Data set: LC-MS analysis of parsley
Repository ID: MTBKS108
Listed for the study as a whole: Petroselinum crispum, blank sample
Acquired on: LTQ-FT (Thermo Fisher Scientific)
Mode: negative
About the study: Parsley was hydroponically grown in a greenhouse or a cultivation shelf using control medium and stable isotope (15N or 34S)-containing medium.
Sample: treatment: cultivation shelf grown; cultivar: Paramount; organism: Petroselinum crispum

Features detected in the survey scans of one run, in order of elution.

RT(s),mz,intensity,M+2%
679,758.6482,3.0e4,-
679,822.6284,2.8e4,-
679,956.5624,2.4e4,-
679,368.4967,2.3e4,-
679,500.8024,2.3e4,-
679,350.8513,2.2e4,-
681,722.6537,9.2e4,-
681,518.7744,6.5e4,-
681,808.6134,6.3e4,-
681,724.6515,6.1e4,-
681,790.6415,5.9e4,-
681,686.6959,5.4e4,-
681,552.7377,5.3e4,-
681,1343.9000,4.0e4,-
681,264.8925,3.8e4,-
681,1110.4722,3.6e4,-
681,1028.5078,3.5e4,-
681,671.9674,3.4e4,-
681,690.6637,3.4e4,-
681,568.7892,2.6e4,-
681,652.7504,2.6e4,-
681,774.6679,2.5e4,-
681,518.0928,2.4e4,-
681,520.2163,2.3e4,-
684,806.6160,1.1e5,-
684,890.5772,9.3e4,-
684,690.9197,6.1e4,-
684,1058.5006,5.6e4,-
684,1060.4965,5.2e4,-
684,520.7182,4.9e4,-
684,1144.4578,3.3e4,-
684,502.4901,3.0e4,-
684,690.7054,2.6e4,-
684,1182.4191,2.6e4,-
684,518.7155,2.5e4,-
684,860.6278,2.1e4,-
686,614.1608,6.3e4,-
686,616.7532,5.0e4,-
688,538.7373,1.2e5,-
688,370.8147,4.6e4,-
